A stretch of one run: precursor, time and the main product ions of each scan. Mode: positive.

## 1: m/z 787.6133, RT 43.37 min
Mass: 785.521 783.567 777.046 731.508 731.472 722.581 649.516 649.476 608.484 607.474 600.475 506.373 265.243 186.077 185.078 184.074 124.997
intensity: 0.061 0.039 0.027 0.044 0.032 0.039 0.061 0.035 0.044 0.040 0.027 0.043 0.037 0.068 0.148 1.000 0.063

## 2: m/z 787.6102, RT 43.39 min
Mass: 787.601 786.024 785.546 784.585 783.562 667.310 650.532 625.544 185.077 184.075
intensity: 0.227 0.052 0.052 0.078 0.159 0.069 0.057 0.070 0.193 1.000

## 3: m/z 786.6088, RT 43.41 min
Mass: 786.605 784.588 784.541 784.499 783.559 782.557 731.482 631.995 607.518 504.355 478.340 381.263 380.245 268.016 246.191 186.082 185.115 185.078 184.074 183.865 146.980 125.003
intensity: 0.131 0.055 0.017 0.020 0.026 0.037 0.015 0.023 0.023 0.018 0.027 0.018 0.015 0.024 0.024 0.034 0.020 0.123 1.000 0.025 0.018 0.034

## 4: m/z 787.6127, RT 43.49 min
Mass: 787.605 785.587 784.565 773.535 731.495 641.750 186.073 185.075 184.075 125.005
intensity: 0.183 0.057 0.107 0.118 0.053 0.076 0.071 0.158 1.000 0.061

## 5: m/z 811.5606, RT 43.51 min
Mass: 809.580 808.596 808.557 627.499 478.319 394.816 185.076 184.074 184.041 146.975
intensity: 0.076 0.119 0.118 0.047 0.049 0.067 0.099 1.000 0.049 0.047

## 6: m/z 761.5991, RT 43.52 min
Mass: 759.579 758.556 735.573 621.507 577.503 186.084 185.078 184.075 147.124 146.983 126.155
intensity: 0.099 0.271 0.083 0.082 0.058 0.128 0.055 1.000 0.086 0.057 0.085

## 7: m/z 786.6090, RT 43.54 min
Mass: 786.600 784.580 783.584 782.586 649.524 594.757 399.217 380.244 326.151 185.077 184.073 149.135 146.983
intensity: 0.329 0.109 0.105 0.151 0.047 0.064 0.042 0.046 0.068 0.113 1.000 0.070 0.067

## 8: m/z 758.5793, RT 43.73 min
Mass: 758.578 756.548 754.528 711.657 697.511 621.513 585.793 551.503 450.296 429.293 186.077 185.077 184.074 146.982
intensity: 0.195 0.150 0.071 0.056 0.038 0.069 0.058 0.042 0.056 0.058 0.044 0.042 1.000 0.098

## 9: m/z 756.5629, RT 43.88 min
Mass: 754.548 697.466 696.455 606.743 573.465 572.513 571.476 571.436 550.485 487.245 186.075 185.077 184.074 147.987 146.984 104.101 93.001
intensity: 0.072 0.157 0.050 0.048 0.078 0.102 0.076 0.083 0.055 0.070 0.052 0.111 1.000 0.062 0.104 0.057 0.083

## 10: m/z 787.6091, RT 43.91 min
Mass: 787.602 785.639 785.562 784.587 784.549 783.570 731.477 649.509 450.294 186.071 185.071 184.074 125.006
intensity: 0.262 0.071 0.055 0.147 0.043 0.111 0.037 0.053 0.041 0.038 0.221 1.000 0.038

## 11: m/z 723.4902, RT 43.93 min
Mass: 723.489 720.572 707.944 584.528 546.336 484.283 452.750 185.077
intensity: 1.000 0.087 0.082 0.054 0.075 0.090 0.081 0.085

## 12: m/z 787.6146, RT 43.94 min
Mass: 785.568 785.491 784.588 783.603 783.565 768.601 723.537 649.533 624.909 185.082 184.075 164.014 163.020
intensity: 0.054 0.044 0.085 0.101 0.068 0.040 0.042 0.119 0.073 0.107 1.000 0.093 0.064

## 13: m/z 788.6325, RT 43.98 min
Mass: 788.621 787.097 786.601 784.591 784.540 739.534 724.501 502.306 185.076 184.075 164.012 146.979
intensity: 0.125 0.096 0.238 0.058 0.045 0.045 0.048 0.053 0.152 1.000 0.056 0.114

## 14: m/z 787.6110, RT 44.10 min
Mass: 787.620 785.615 785.549 784.572 783.575 770.865 649.510 612.718 607.472 185.077 184.074 146.980 135.113 125.023
intensity: 0.231 0.059 0.085 0.081 0.115 0.056 0.056 0.058 0.037 0.058 1.000 0.039 0.047 0.058

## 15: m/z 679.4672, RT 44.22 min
Mass: 679.457 623.977 615.866 341.344 185.074 184.077
intensity: 1.000 0.023 0.024 0.018 0.034 0.245

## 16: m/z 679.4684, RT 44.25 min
Mass: 679.462 637.193 592.866 590.764 323.393 296.070 264.264 185.080 184.075
intensity: 1.000 0.013 0.015 0.012 0.020 0.019 0.024 0.013 0.190

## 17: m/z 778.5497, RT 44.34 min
Mass: 723.517 712.547 711.550 621.467 598.481 597.480 577.523 575.495 504.350 451.515 313.275 185.078 184.074 166.074 147.011 146.983 145.990 125.020 124.996 121.099 119.967 104.102
intensity: 0.045 0.046 0.035 0.035 0.033 0.036 0.030 0.048 0.026 0.032 0.030 0.040 1.000 0.035 0.046 0.074 0.031 0.029 0.083 0.031 0.031 0.052

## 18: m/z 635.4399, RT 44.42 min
Mass: 635.434 482.793 473.763 310.061 192.938 184.072
intensity: 1.000 0.032 0.036 0.032 0.038 0.033

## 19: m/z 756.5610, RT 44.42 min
Mass: 756.557 754.554 697.450 571.478 568.845 551.482 441.251 185.078 184.074 170.091 164.922 146.985 124.997
intensity: 0.216 0.145 0.040 0.055 0.061 0.046 0.039 0.201 1.000 0.065 0.060 0.062 0.084

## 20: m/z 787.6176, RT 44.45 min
Mass: 785.618 785.565 784.583 783.576 778.481 649.550 649.510 647.524 478.332 343.181 247.231 185.077 184.074 146.984 125.000
intensity: 0.042 0.074 0.106 0.128 0.031 0.044 0.043 0.060 0.032 0.028 0.042 0.130 1.000 0.028 0.067

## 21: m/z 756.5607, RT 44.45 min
Mass: 756.556 754.547 577.546 573.499 551.521 478.334 389.299 313.275 239.239 185.081 184.074 146.984
intensity: 0.275 0.127 0.047 0.058 0.066 0.084 0.048 0.054 0.056 0.058 1.000 0.231

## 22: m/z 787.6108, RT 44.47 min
Mass: 786.025 785.554 784.582 783.557 756.535 731.493 506.372 481.213 186.083 185.074 184.075 146.978 136.975 124.999 123.119 47.023
intensity: 0.034 0.048 0.146 0.134 0.034 0.036 0.034 0.043 0.045 0.118 1.000 0.038 0.045 0.042 0.043 0.049

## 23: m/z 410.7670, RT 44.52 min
Mass: 410.762 363.204 361.215 361.189 345.204 344.189 343.194 341.239 341.192 340.201 337.917 337.208 320.195 319.193 313.194 305.233 295.197 264.277 184.074 163.015 124.998 117.879
intensity: 0.376 0.101 0.128 0.146 0.114 0.191 1.000 0.097 0.109 0.089 0.100 0.309 0.123 0.258 0.101 0.099 0.139 0.144 0.153 0.304 0.243 0.089

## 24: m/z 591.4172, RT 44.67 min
Mass: 426.325 424.772 423.758
intensity: 1.000 0.799 0.892

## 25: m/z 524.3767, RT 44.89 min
Mass: 524.370 507.335 429.865 410.763 394.757 371.242 350.278 343.200 270.278 185.069 184.121 184.077 159.900 125.003
intensity: 0.240 0.052 0.075 0.067 0.082 0.045 0.066 0.076 0.051 0.073 0.074 1.000 0.069 0.168

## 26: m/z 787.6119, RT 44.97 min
Mass: 785.591 785.552 784.596 783.561 731.493 650.487 649.571 628.513 600.457 599.495 585.567 577.511 502.336 497.312 339.302 186.074 185.076 184.074 146.983 143.037 125.002 104.104
intensity: 0.039 0.047 0.054 0.112 0.029 0.018 0.022 0.017 0.017 0.016 0.017 0.017 0.018 0.022 0.025 0.059 0.109 1.000 0.033 0.022 0.019 0.018

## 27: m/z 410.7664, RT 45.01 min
Mass: 410.763 395.365 361.203 355.222 347.214 345.193 344.200 343.194 341.241 337.208 323.221 320.199 319.192 193.053 184.072 181.033 175.058 166.066 163.020 162.950 124.999 93.070
intensity: 0.316 0.057 0.067 0.060 0.076 0.051 0.137 1.000 0.062 0.084 0.051 0.090 0.179 0.060 0.075 0.062 0.067 0.067 0.151 0.097 0.140 0.075

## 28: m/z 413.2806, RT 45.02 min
Mass: 411.773 411.362 411.263 410.762 401.794 398.832 391.788 364.286 362.205 361.202 345.224 344.203 343.195 339.214 337.210 320.188 319.193 295.201 283.873 223.062 181.025 166.071
intensity: 0.138 0.095 0.118 0.250 0.074 0.086 0.082 0.151 0.067 0.120 0.077 0.204 1.000 0.099 0.227 0.068 0.204 0.067 0.081 0.120 0.112 0.083

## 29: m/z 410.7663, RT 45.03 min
Mass: 410.763 387.765 367.200 362.201 361.208 348.211 347.216 345.193 344.197 343.193 341.227 337.211 321.209 319.198 313.213 184.074 181.030 175.077 166.061 163.016 125.000 104.118
intensity: 0.248 0.076 0.084 0.133 0.169 0.104 0.076 0.098 0.294 1.000 0.076 0.297 0.097 0.173 0.139 0.077 0.178 0.082 0.156 0.157 0.235 0.068

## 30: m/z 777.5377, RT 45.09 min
Mass: 775.540 773.536 766.570 754.535 723.485 721.496 635.521 576.505 508.272 504.346 415.281 386.279 385.271 318.205 283.278 185.079 184.075 116.077
intensity: 0.036 0.073 0.048 0.036 0.052 0.039 0.039 0.042 0.039 0.038 0.053 0.041 0.069 0.052 0.052 0.045 1.000 0.058

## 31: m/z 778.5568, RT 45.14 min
Mass: 776.518 756.542 720.170 712.548 620.735 599.510 598.478 597.503 577.532 575.509 527.913 496.345 385.286 385.257 289.299 185.075 184.074 166.067 146.984 125.004 79.025
intensity: 0.045 0.024 0.036 0.027 0.027 0.027 0.024 0.057 0.023 0.030 0.036 0.023 0.028 0.047 0.034 0.119 1.000 0.051 0.065 0.032 0.034

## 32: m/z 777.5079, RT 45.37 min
Mass: 775.531 774.557 774.511 758.557 756.564 755.543 723.473 721.460 693.982 599.486 598.510 597.517 577.510 575.490 385.280 292.303 185.076 184.074 146.984
intensity: 0.053 0.045 0.039 0.032 0.047 0.054 0.059 0.035 0.049 0.039 0.047 0.083 0.043 0.051 0.051 0.053 0.033 1.000 0.097

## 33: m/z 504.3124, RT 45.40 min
Mass: 501.409 462.275 462.247 461.259 444.246 443.242 435.463 421.896 421.820 420.823 381.307 381.273 380.889 369.135 342.897 342.314 341.305 234.917 196.013 195.006 120.966 109.105
intensity: 0.141 0.385 0.374 1.000 0.261 0.498 0.205 0.219 0.152 0.152 0.145 0.276 0.205 0.209 0.261 0.445 0.884 0.184 0.173 0.682 0.219 0.159

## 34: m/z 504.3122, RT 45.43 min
Mass: 504.308 502.063 471.255 468.260 462.275 461.261 459.501 444.254 443.249 382.280 354.838 342.312 341.302 319.176 203.120 195.001 184.075 177.003 151.988 151.142 120.967 109.118
intensity: 1.000 0.084 0.084 0.097 0.185 0.638 0.080 0.094 0.220 0.080 0.077 0.208 0.540 0.087 0.086 0.276 0.130 0.143 0.082 0.087 0.162 0.082

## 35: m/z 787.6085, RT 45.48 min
Mass: 787.604 785.578 785.523 785.052 784.573 783.572 731.492 683.156 649.522 607.482 460.232 418.880 363.174 187.077 186.076 185.078 184.073 146.986 124.998
intensity: 0.137 0.029 0.025 0.019 0.142 0.160 0.032 0.019 0.034 0.028 0.029 0.026 0.027 0.035 0.050 0.205 1.000 0.034 0.020

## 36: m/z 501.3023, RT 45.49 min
Mass: 501.299 499.315 478.213 470.784 462.259 461.259 460.676 444.256 443.260 404.836 381.297 363.276 342.335 342.298 341.303 322.878 290.928 195.005 176.992 120.964 95.090
intensity: 0.078 0.122 0.078 0.100 0.186 1.000 0.108 0.134 0.414 0.082 0.135 0.137 0.089 0.078 0.798 0.087 0.087 0.200 0.100 0.082 0.106

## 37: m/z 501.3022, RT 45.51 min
Mass: 501.300 467.822 462.278 461.265 444.271 443.249 441.296 438.836 414.300 390.869 382.311 381.306 381.283 342.305 341.305 322.875 290.943 195.009 176.995 120.970
intensity: 0.118 0.109 0.133 1.000 0.143 0.147 0.081 0.084 0.090 0.059 0.062 0.095 0.202 0.158 0.654 0.056 0.071 0.115 0.069 0.111

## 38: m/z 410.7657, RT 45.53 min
Mass: 410.761 399.344 369.867 369.286 365.696 361.205 344.198 343.194 337.204 330.680 321.202 319.191 313.209 295.195 274.990 264.271 233.110 223.067 163.019 162.943 145.103 125.002
intensity: 0.436 0.096 0.074 0.083 0.086 0.084 0.310 1.000 0.094 0.071 0.095 0.108 0.118 0.145 0.079 0.119 0.080 0.079 0.107 0.125 0.078 0.169

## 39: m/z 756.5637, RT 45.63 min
Mass: 756.556 754.630 754.534 752.569 703.628 686.453 574.488 573.492 571.482 551.500 472.080 392.270 239.227 186.079 185.076 184.074 184.032 166.065 146.983 137.135
intensity: 0.085 0.078 0.151 0.032 0.047 0.043 0.029 0.054 0.044 0.036 0.052 0.029 0.041 0.046 0.074 1.000 0.043 0.036 0.124 0.048

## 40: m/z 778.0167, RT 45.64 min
Mass: 776.487 775.562 774.551 756.568 746.467 723.487 721.461 719.703 718.430 697.477 648.438 634.500 599.495 526.352 496.344 392.304 185.078 184.074 169.174 164.998 146.981 125.027
intensity: 0.023 0.022 0.042 0.020 0.020 0.039 0.019 0.031 0.021 0.032 0.024 0.026 0.055 0.023 0.035 0.019 0.038 1.000 0.028 0.028 0.040 0.029

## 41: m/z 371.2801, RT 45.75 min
Mass: 371.278
intensity: 1.000

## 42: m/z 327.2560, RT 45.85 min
Mass: 291.171 285.279 285.054 192.954 186.221 184.073
intensity: 0.507 1.000 0.907 0.760 0.547 0.760

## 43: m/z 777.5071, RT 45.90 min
Mass: 775.559 754.513 723.482 721.466 718.670 608.301 599.550 598.477 597.507 547.334 546.345 385.262 185.076 184.074 147.984 130.086 104.105
intensity: 0.073 0.054 0.073 0.062 0.097 0.050 0.059 0.047 0.129 0.059 0.076 0.061 0.097 1.000 0.066 0.077 0.051

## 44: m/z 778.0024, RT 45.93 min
Mass: 777.993 775.016 754.549 723.476 599.505 597.471 595.490 593.451 577.503 546.375 487.275 479.346 478.306 419.224 396.762 185.076 184.073 150.083 146.981 125.001 61.887
intensity: 0.051 0.028 0.022 0.039 0.080 0.023 0.017 0.020 0.037 0.024 0.019 0.042 0.022 0.019 0.026 0.054 1.000 0.026 0.055 0.018 0.026

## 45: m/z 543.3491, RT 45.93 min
Mass: 543.346 541.349 534.297 523.521 507.490 488.283 487.280 480.493 447.278 443.252 342.317 341.301 284.299 240.917 192.959 147.987 146.984 138.178 105.117 104.108
intensity: 0.152 0.077 0.070 0.090 0.048 0.338 1.000 0.075 0.068 0.102 0.077 0.269 0.062 0.073 0.070 0.049 0.337 0.074 0.062 0.342

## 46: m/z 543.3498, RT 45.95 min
Mass: 541.338 540.565 509.984 488.280 487.407 487.280 443.253 411.916 343.671 341.307 334.952 176.986 155.809 146.982 105.109 104.105
intensity: 0.062 0.050 0.052 0.173 0.051 1.000 0.085 0.064 0.062 0.218 0.065 0.047 0.064 0.148 0.070 0.288

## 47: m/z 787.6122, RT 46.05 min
Mass: 786.020 785.588 784.581 783.570 782.607 770.612 732.512 731.501 724.525 649.506 578.505 546.369 506.348 504.350 186.076 185.076 184.074 184.035 163.998 146.978 125.002 104.110
intensity: 0.030 0.045 0.119 0.183 0.026 0.023 0.026 0.027 0.037 0.020 0.035 0.027 0.043 0.043 0.072 0.100 1.000 0.034 0.021 0.062 0.023 0.045

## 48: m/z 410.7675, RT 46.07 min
Mass: 393.671 347.192 345.194 344.194 343.192 341.248 321.212 320.179 319.191 314.205 313.207 305.233 295.201 264.263 193.070 184.076 180.962 166.069 163.016 162.943 125.000 109.106
intensity: 0.061 0.067 0.123 0.150 1.000 0.061 0.077 0.062 0.121 0.082 0.083 0.072 0.061 0.081 0.080 0.123 0.092 0.155 0.157 0.086 0.134 0.071

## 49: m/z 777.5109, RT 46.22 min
Mass: 777.511 775.547 775.060 766.582 757.507 754.500 744.591 723.488 712.135 621.453 600.498 599.500 598.483 597.500 496.341 490.248 476.663 392.304 361.284 184.073 146.983 112.859
intensity: 0.067 0.041 0.032 0.033 0.035 0.031 0.037 0.069 0.039 0.035 0.036 0.062 0.042 0.045 0.051 0.039 0.042 0.045 0.036 1.000 0.030 0.037

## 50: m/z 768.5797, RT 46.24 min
Mass: 768.587 766.557 765.513 734.490 707.506 707.466 628.522 627.537 625.510 463.224 342.314 341.303 330.282 310.311 203.181 185.079 184.075 146.983 125.002 120.972 120.093 95.088
intensity: 0.170 0.049 0.033 0.029 0.029 0.036 0.055 0.074 0.028 0.028 0.029 0.055 0.047 0.026 0.027 0.103 1.000 0.057 0.029 0.034 0.028 0.033

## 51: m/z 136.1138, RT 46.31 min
Mass: 136.112 134.094 123.096 122.092 121.090 120.968 120.082 108.074 107.076 106.066 105.062 92.054 87.015
intensity: 0.470 0.035 0.050 0.098 1.000 0.035 0.143 0.023 0.084 0.041 0.026 0.030 0.038

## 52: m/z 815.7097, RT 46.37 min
Mass: 815.711 813.689 813.595 812.620 811.605 804.542 628.525 476.294 341.306 185.081 184.075 150.132 146.980 124.995
intensity: 0.217 0.157 0.068 0.123 0.148 0.060 0.097 0.050 0.085 0.054 1.000 0.065 0.134 0.141

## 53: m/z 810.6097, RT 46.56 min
Mass: 808.570 806.556 804.559 794.563 783.584 782.554 777.532 750.508 749.490 742.568 627.534 627.513 625.508 623.484 605.527 603.536 467.248 262.038 185.075 184.075 146.984 82.889
intensity: 0.214 0.091 0.035 0.036 0.045 0.063 0.044 0.036 0.046 0.055 0.054 0.045 0.066 0.054 0.052 0.055 0.034 0.061 0.068 1.000 0.061 0.046

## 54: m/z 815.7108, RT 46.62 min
Mass: 815.706 813.677 813.608 813.527 812.989 812.609 812.560 811.607 808.589 805.547 782.550 667.672 621.504 329.259 186.077 185.080 184.075 167.988 151.125 150.124 146.989 125.009
intensity: 0.206 0.151 0.069 0.075 0.057 0.163 0.080 0.179 0.056 0.063 0.049 0.072 0.124 0.056 0.087 0.117 1.000 0.053 0.056 0.126 0.058 0.071

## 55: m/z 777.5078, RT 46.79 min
Mass: 777.500 774.544 773.543 756.555 745.556 745.489 724.504 723.492 719.468 637.515 599.493 597.476 577.514 526.303 496.357 388.310 387.281 217.200 185.080 184.074 146.983
intensity: 0.123 0.032 0.036 0.042 0.027 0.032 0.028 0.037 0.049 0.061 0.044 0.030 0.048 0.032 0.049 0.040 0.090 0.041 0.027 1.000 0.061

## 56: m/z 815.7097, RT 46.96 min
Mass: 813.708 813.648 813.475 812.623 812.579 812.512 811.587 805.571 804.560 804.517 621.474 506.340 186.083 185.078 184.073 151.134 150.127 133.103 124.999 77.942
intensity: 0.147 0.168 0.084 0.104 0.187 0.084 0.170 0.068 0.075 0.100 0.053 0.055 0.118 0.144 1.000 0.056 0.128 0.088 0.103 0.079

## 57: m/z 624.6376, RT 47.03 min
Mass: 624.632 623.036 621.995 560.737 477.943 358.363 342.368 341.356 340.359 313.304 312.291 311.295 308.341 102.089
intensity: 1.000 0.077 0.140 0.071 0.068 0.082 0.080 0.226 0.438 0.049 0.138 0.562 0.071 0.050

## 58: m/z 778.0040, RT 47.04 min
Mass: 774.531 760.592 756.567 734.554 725.766 724.508 723.485 695.433 637.585 599.495 595.440 577.505 467.280 387.284 271.244 186.074 185.077 184.075 147.020 146.981 145.104 104.911
intensity: 0.038 0.030 0.036 0.021 0.026 0.042 0.022 0.020 0.020 0.060 0.029 0.049 0.030 0.022 0.029 0.022 0.076 1.000 0.029 0.114 0.028 0.028

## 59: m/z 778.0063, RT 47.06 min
Mass: 775.660 775.541 774.541 723.515 723.475 661.305 612.880 600.481 599.508 599.483 578.541 577.518 496.329 478.349 390.290 385.275 185.072 184.075 173.146 166.059 146.980 124.995
intensity: 0.024 0.019 0.024 0.051 0.043 0.027 0.024 0.029 0.024 0.041 0.016 0.029 0.031 0.017 0.017 0.039 0.038 1.000 0.025 0.019 0.086 0.019

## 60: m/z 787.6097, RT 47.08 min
Mass: 787.609 785.774 785.585 784.580 784.469 783.576 782.545 731.495 621.500 603.532 600.537 579.534 524.370 186.081 185.077 184.075 147.115 146.983 139.143 136.870 125.001 104.112
intensity: 0.216 0.014 0.047 0.120 0.014 0.143 0.016 0.022 0.021 0.022 0.014 0.014 0.023 0.048 0.118 1.000 0.024 0.058 0.023 0.021 0.047 0.033

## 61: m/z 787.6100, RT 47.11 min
Mass: 787.602 785.569 784.583 783.579 782.548 765.574 761.604 731.504 731.435 645.504 607.515 599.482 525.389 401.228 208.003 186.077 185.081 184.075 166.062 164.013 146.990 125.003
intensity: 0.227 0.083 0.158 0.177 0.022 0.020 0.017 0.023 0.017 0.029 0.020 0.018 0.033 0.018 0.027 0.033 0.051 1.000 0.023 0.019 0.047 0.038

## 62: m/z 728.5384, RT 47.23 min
Mass: 728.531 726.546 685.466 685.407 585.525 482.766 390.271 339.297 184.075 125.002
intensity: 0.146 0.058 0.078 0.083 0.050 0.082 0.110 0.094 1.000 0.055

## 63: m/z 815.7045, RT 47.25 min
Mass: 815.694 813.690 813.655 813.522 812.614 811.596 743.569 627.557 185.082 184.073 151.137 150.131 146.979 142.832 125.005 82.036
intensity: 0.211 0.194 0.156 0.066 0.148 0.045 0.058 0.076 0.088 1.000 0.098 0.080 0.046 0.063 0.063 0.059

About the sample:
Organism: Homo sapiens
Mass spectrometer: maXis
Study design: Metabolomics of human cystic fibrosis lung tissue samples analysed by mass spectrometry.
Sample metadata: material: lung tissue; method: maXis instrument; clinical group: cystic fibrosis
Data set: CysticFibrosis LungTissue
Accession: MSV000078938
